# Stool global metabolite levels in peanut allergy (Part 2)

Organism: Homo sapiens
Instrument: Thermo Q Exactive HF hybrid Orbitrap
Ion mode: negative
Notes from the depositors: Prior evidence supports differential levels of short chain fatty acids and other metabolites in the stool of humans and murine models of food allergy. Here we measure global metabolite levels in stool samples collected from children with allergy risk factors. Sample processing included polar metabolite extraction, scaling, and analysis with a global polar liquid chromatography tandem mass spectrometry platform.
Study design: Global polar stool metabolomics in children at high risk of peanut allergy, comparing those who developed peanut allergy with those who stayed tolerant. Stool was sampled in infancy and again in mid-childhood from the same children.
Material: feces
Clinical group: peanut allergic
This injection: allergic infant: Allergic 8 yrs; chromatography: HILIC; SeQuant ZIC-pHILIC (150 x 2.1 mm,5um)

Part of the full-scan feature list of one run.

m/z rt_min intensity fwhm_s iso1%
247.9117 24.65 6.6e4 316 -
116.9277 24.65 3.5e4 5 -
96.9763 24.65 3.4e4 26 -
98.9658 24.72 4.2e4 58 -
75.0076 24.72 3.9e4 8 -
93.0179 24.74 4.2e4 8 -
116.9277 24.76 3.4e4 14 -
89.0392 24.83 6.0e4 5 -
89.0379 24.89 4.0e4 4 -
116.9277 24.91 3.6e4 13 -
105.9350 24.96 3.4e4 39 -
128.0346 24.98 3.3e4 35 -
98.9658 25.04 5.1e4 18 -
93.0178 25.04 3.7e4 21 -
96.9764 25.04 3.3e4 15 -
333.8798 25.09 4.3e4 90 -
89.0082 25.11 8.7e4 14 -
89.0380 25.11 4.4e4 8 -
100.9664 25.11 3.6e4 13 -
345.8872 25.11 3.6e4 77 -
101.0234 25.13 4.3e4 24 -
94.9627 25.13 3.4e4 10 -
75.0076 25.19 4.5e4 13 -
89.0078 25.21 5.9e4 8 -
101.0028 25.21 4.3e4 13 -
94.9961 25.21 3.3e4 9 -
105.9350 25.23 5.9e4 13 -
98.9658 25.23 4.0e4 45 -
353.8759 25.23 3.6e4 54 26
129.0549 25.26 5.6e4 15 -
96.9763 25.26 3.6e4 9 -
98.0237 25.26 3.5e4 24 -
76.9689 25.28 3.5e4 56 -
89.0380 25.30 5.4e4 23 -
300.8940 25.32 4.4e4 107 -
100.9661 25.32 4.2e4 14 -
91.0052 25.32 3.3e4 14 -
128.0345 25.34 4.1e4 34 -
394.8507 25.36 4.4e4 136 -
94.9631 25.36 3.7e4 11 -
